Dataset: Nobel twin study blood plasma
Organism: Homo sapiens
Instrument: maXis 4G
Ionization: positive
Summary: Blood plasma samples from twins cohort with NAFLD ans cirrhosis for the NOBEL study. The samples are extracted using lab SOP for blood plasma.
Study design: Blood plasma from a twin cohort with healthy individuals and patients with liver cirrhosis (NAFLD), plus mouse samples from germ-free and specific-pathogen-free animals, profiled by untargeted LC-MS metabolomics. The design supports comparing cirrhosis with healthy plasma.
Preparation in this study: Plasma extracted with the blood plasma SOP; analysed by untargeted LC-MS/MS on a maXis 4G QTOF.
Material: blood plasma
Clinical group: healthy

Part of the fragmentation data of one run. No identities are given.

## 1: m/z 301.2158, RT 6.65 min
91.054 27
117.032 16
117.068 42
131.084 27
143.086 39
145.107 16
157.098 18
179.180 17
186.136 19
199.111 24
219.077 22
255.213 20
281.270 29
301.219 100

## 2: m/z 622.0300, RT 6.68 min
147.119 10
173.132 5
184.072 4
227.924 4
245.944 4
255.212 43
267.945 4
273.222 16
414.977 5
429.305 15
430.312 4
449.252 24
450.260 9
622.029 100

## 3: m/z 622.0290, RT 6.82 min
129.949 4
206.970 4
212.914 3
227.991 5
267.944 4
273.918 5
289.942 6
302.887 3
331.955 4
393.974 3
437.193 4
540.000 11
558.031 8
622.031 100

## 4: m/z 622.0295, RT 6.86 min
184.075 3
227.988 4
229.919 5
243.945 4
252.930 4
289.940 8
296.929 5
309.174 3
373.971 4
415.978 4
475.987 8
540.001 9
562.265 8
622.028 100

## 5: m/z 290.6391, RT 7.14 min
86.097 32
95.085 22
104.108 100
112.990 45
122.031 15
125.001 21
131.001 17
149.008 17
162.946 24
175.065 16
180.958 28
184.072 69
210.968 35
240.102 54

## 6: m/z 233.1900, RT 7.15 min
117.067 5
129.093 6
158.070 4
160.061 6
161.099 6
164.972 5
175.897 6
181.071 6
189.161 4
191.165 10
197.097 5
211.101 9
217.160 29
233.191 100

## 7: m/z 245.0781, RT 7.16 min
94.073 10
133.967 11
144.995 15
146.013 12
149.131 12
161.009 16
169.086 14
181.081 11
201.869 11
213.141 10
219.040 15
226.053 13
228.231 13
245.080 100

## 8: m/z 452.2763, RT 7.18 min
104.108 48
105.110 15
184.073 39
216.061 20
246.068 15
280.262 15
311.260 100
312.267 29
317.172 31
322.166 15
399.208 14
414.314 14
434.265 63
452.271 71

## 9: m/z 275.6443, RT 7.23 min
79.052 39
91.052 30
97.104 38
104.106 57
109.100 49
117.071 33
130.997 43
132.014 72
149.011 31
184.078 58
196.927 100
201.115 33
240.092 52
252.960 41

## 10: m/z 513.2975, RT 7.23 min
86.096 13
104.106 100
125.000 7
146.981 11
184.074 16
311.259 21
457.186 6
457.232 69
458.202 5
458.240 13
476.319 6
483.773 6
511.326 9
513.298 78

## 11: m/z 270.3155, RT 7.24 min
123.113 4
158.193 12
178.909 4
180.988 6
181.052 2
184.073 4
185.071 4
189.012 4
209.181 4
237.734 3
251.212 4
268.089 2
270.316 100

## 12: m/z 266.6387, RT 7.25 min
83.085 11
86.098 26
91.051 13
119.087 12
142.171 14
154.939 11
162.944 15
184.074 100
185.074 11
190.967 11
224.021 16
228.977 21
247.239 16
258.038 14

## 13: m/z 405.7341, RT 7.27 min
104.110 23
112.992 23
125.033 21
180.961 28
276.144 100
311.194 24
335.154 95
336.158 21
349.166 21
353.162 53
363.147 38
364.150 20
381.163 31
405.730 77

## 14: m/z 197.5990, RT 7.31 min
114.968 14
129.060 26
138.068 11
138.099 11
156.080 26
157.070 11
165.087 41
168.083 32
170.115 16
174.090 13
177.054 17
177.086 30
186.089 100
194.049 13

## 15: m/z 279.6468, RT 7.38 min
86.095 11
104.107 15
112.990 10
118.919 6
125.000 32
162.947 10
166.064 12
181.027 10
184.074 57
210.970 6
223.138 7
228.978 6
240.100 100
271.146 6

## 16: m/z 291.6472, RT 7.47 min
133.968 6
137.000 6
161.093 11
184.068 6
204.116 6
219.137 7
232.850 6
233.152 10
235.132 8
237.222 6
240.099 24
241.101 12
249.185 100
250.191 21

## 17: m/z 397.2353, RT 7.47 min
107.088 5
111.026 4
115.087 4
130.088 5
153.096 5
159.111 4
171.120 5
187.144 7
193.165 4
200.116 4
251.103 4
379.323 6
395.329 4
397.239 100

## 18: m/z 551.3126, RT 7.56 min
86.097 8
104.107 39
162.947 5
184.073 14
185.077 5
337.204 7
343.194 8
361.208 3
502.331 6
521.775 4
526.329 5
544.341 5
548.349 6
551.314 100

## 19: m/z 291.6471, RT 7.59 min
79.055 19
86.097 19
104.107 100
112.991 17
118.919 20
180.959 25
184.073 84
185.085 13
198.969 19
210.965 19
228.981 23
240.099 43
251.096 14
255.131 19

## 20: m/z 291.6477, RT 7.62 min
86.094 32
104.107 41
119.083 56
131.001 60
136.932 57
161.126 31
162.946 47
184.084 29
207.138 27
209.048 27
240.103 100
254.980 29
255.203 27
273.190 31

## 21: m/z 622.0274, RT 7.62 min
104.107 11
212.917 4
227.923 4
248.916 4
287.237 4
287.945 4
292.923 4
363.290 6
393.973 3
477.985 4
540.018 4
558.015 5
566.318 6
622.031 100

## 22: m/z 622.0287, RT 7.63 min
203.187 4
267.940 6
269.136 4
269.226 8
269.938 14
270.917 8
393.971 5
477.986 4
515.325 13
515.813 7
540.004 13
558.031 5
619.460 5
622.030 100

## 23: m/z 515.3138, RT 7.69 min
86.097 9
104.107 50
125.001 16
146.981 29
184.073 100
313.274 20
363.285 5
459.249 19
468.365 21
469.372 7
502.325 7
512.357 6
513.354 6
515.308 6

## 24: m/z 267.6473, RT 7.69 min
86.096 19
93.066 15
98.984 27
111.985 16
118.918 21
125.000 31
155.046 25
178.919 15
180.939 17
180.962 23
181.026 19
184.071 100
216.105 15
240.098 82

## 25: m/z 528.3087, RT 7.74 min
104.106 31
149.133 26
184.074 30
192.958 23
211.173 21
314.259 20
356.299 24
387.291 96
388.297 19
482.175 21
487.276 19
510.289 28
511.266 21
528.313 100

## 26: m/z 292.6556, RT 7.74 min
93.071 42
104.106 60
117.075 44
125.000 51
146.997 60
149.013 35
163.014 34
166.060 36
176.044 41
184.077 70
240.101 100
241.101 37
273.176 46
282.143 37

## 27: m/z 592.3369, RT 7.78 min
86.092 3
104.106 55
105.066 4
105.107 9
146.979 12
349.872 4
409.264 4
429.893 4
533.264 45
534.263 23
535.267 5
589.328 8
589.838 4
592.343 100

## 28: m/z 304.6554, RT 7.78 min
81.068 30
104.109 66
112.989 38
118.921 57
124.997 98
136.928 81
162.945 36
169.051 55
184.076 91
235.102 29
240.101 100
272.183 30
291.005 31
296.150 41

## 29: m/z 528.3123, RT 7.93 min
104.109 14
124.998 23
129.060 11
137.062 12
137.091 10
184.073 100
186.078 47
187.082 28
240.098 12
387.288 38
388.300 13
525.309 10
525.356 22
528.311 65

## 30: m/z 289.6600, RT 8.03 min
81.069 27
86.097 24
104.106 80
112.991 17
125.001 18
162.946 20
181.028 22
184.073 77
196.926 22
206.925 20
237.993 40
240.102 100
256.002 47
272.988 22

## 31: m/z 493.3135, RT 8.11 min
86.095 5
104.107 39
124.999 12
166.064 7
181.027 3
184.072 100
185.073 5
242.107 3
258.113 3
313.275 3
383.206 3
478.338 10
491.364 5
493.311 89

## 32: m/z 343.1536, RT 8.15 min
105.034 33
163.075 100
164.078 10
243.126 2

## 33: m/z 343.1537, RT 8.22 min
97.100 2
105.033 27
106.035 3
155.085 2
163.075 100
164.080 13
165.078 3
184.070 2
259.208 3

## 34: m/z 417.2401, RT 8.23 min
108.087 22
119.085 100
120.089 85
133.099 21
143.016 30
155.009 70
171.115 23
184.073 54
245.230 21
263.130 22
263.237 35
365.288 21
415.243 41
415.311 52

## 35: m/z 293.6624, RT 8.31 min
104.106 75
107.084 44
124.999 65
128.985 49
131.080 51
136.928 43
154.944 100
158.041 47
184.064 50
215.062 43
240.101 61
273.162 62
277.213 63
282.163 46

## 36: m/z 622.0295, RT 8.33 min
104.108 7
184.073 16
225.933 7
245.937 7
267.069 7
301.147 18
331.960 10
349.240 6
359.187 9
475.993 7
540.010 8
541.174 7
620.504 6
622.027 100

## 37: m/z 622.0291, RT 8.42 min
166.063 12
184.074 51
233.019 8
283.019 7
299.143 10
331.954 11
341.269 7
351.957 10
393.970 9
475.994 8
540.002 14
558.013 9
620.344 18
622.030 100

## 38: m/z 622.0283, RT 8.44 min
133.084 7
184.070 15
212.912 6
246.919 6
248.917 6
287.946 8
323.150 11
331.956 6
336.941 8
528.169 6
540.006 10
620.369 14
620.440 10
622.028 100

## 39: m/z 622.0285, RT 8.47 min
104.108 11
151.045 5
184.076 18
245.938 5
246.924 6
247.931 5
283.021 7
309.956 5
380.240 8
449.791 6
475.994 6
540.012 19
572.821 5
622.027 100

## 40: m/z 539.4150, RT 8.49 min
104.104 16
115.110 51
117.090 16
173.152 53
175.130 16
184.074 100
185.076 22
239.098 10
240.098 22
381.263 13
403.787 10
498.990 10
536.371 56
537.358 18

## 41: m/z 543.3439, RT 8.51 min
86.095 33
104.107 9
146.982 100
162.948 7
184.073 18
212.052 5
240.096 6
341.305 51
342.309 13
376.017 4
487.282 34
488.290 8
514.305 5
543.345 58

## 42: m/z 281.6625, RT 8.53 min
87.042 10
98.987 9
124.998 39
135.116 12
136.932 15
149.025 17
162.945 21
167.044 10
184.075 100
199.073 9
240.101 70
257.065 9
263.142 9
265.251 9

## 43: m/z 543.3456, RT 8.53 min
86.097 21
104.107 13
146.982 90
180.954 6
184.074 25
212.052 7
240.099 8
267.263 5
285.283 10
341.305 100
342.308 14
487.279 51
488.285 6
543.343 43

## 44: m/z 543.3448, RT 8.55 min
104.109 14
142.094 10
146.982 100
184.075 25
233.079 10
240.104 16
341.256 13
341.305 89
342.309 25
442.491 10
487.284 66
503.291 12
541.390 11
543.338 28

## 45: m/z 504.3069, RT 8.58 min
195.003 18
341.301 32
342.305 9
369.206 10
373.231 10
442.734 11
454.235 11
461.261 74
462.266 32
501.241 10
501.320 13
501.825 15
502.325 13
504.309 100

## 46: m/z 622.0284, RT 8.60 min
124.999 9
165.090 6
184.072 34
191.104 10
269.937 9
299.181 9
341.305 7
455.994 10
485.234 6
540.007 21
541.005 6
619.469 8
620.393 27
622.030 100

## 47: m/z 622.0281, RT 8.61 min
125.990 9
151.077 12
184.071 32
228.912 10
232.924 7
267.943 8
337.232 7
341.309 8
393.973 13
443.259 14
540.006 8
563.281 8
620.414 7
622.031 100

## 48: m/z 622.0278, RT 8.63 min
104.105 16
184.075 44
227.926 12
245.933 13
306.197 12
323.250 11
329.955 14
341.306 11
393.968 13
443.256 11
457.977 14
540.004 28
619.311 13
622.022 100

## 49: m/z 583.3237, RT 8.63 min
85.104 25
104.108 21
125.002 27
155.010 96
184.075 56
197.089 21
210.972 25
300.133 20
317.055 20
341.305 100
342.309 41
421.273 27
429.330 26
580.390 30

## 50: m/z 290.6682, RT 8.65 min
83.046 59
83.084 46
104.111 46
109.102 100
145.105 53
163.148 51
173.129 49
192.962 47
203.950 53
231.934 66
240.101 54
265.727 51
281.916 57
283.168 49

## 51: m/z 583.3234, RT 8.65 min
98.985 39
104.106 36
155.009 95
179.182 20
184.074 70
297.122 27
341.298 100
342.313 18
403.771 20
524.364 29
565.308 27
574.328 21
581.335 28
583.319 49

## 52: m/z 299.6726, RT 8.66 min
81.071 30
104.108 25
112.991 20
131.004 22
180.957 18
184.076 54
192.954 21
198.968 19
228.975 23
240.098 30
255.002 17
282.168 50
291.183 77
299.673 100

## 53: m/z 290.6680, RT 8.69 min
83.086 45
86.107 51
104.109 62
136.933 87
158.032 64
159.045 42
184.072 100
192.956 60
206.952 45
224.105 50
224.949 52
241.197 54
256.004 69
281.840 51

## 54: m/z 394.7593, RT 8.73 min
104.104 16
112.992 15
162.944 16
184.076 62
210.966 17
216.975 14
271.159 14
271.887 18
291.167 41
299.676 100
300.181 40
319.208 19
321.255 14
359.246 22

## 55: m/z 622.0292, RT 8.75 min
86.096 11
117.071 11
155.069 8
184.073 52
283.018 14
285.954 10
331.953 7
341.306 14
477.984 8
524.374 8
540.012 13
619.441 14
620.358 8
622.032 100

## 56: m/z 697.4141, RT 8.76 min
104.107 9
125.000 8
184.072 58
184.112 2
214.083 2
228.095 2
242.185 2
271.150 3
407.237 3
693.498 4
694.414 3
694.466 6
695.476 3
697.414 100

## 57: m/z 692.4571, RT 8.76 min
125.002 12
161.082 10
184.074 57
209.111 11
212.080 9
233.188 28
277.282 11
330.084 9
339.114 9
371.158 12
388.238 10
449.735 10
453.727 9
692.457 100

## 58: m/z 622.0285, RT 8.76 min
137.095 4
184.074 24
265.004 4
331.957 9
341.308 7
342.313 5
371.170 8
371.765 5
443.251 8
477.988 6
539.999 7
619.451 6
620.333 6
622.025 100

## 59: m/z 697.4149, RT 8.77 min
86.095 3
104.105 3
184.073 77
185.076 6
202.114 3
261.112 3
287.133 3
290.155 3
536.361 3
648.418 2
693.469 4
694.458 11
695.343 3
697.412 100

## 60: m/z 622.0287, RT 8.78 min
137.060 5
155.065 7
177.009 6
184.074 15
245.968 5
267.941 6
269.934 7
371.155 8
393.970 9
457.982 5
540.006 16
619.436 18
620.457 6
622.031 100
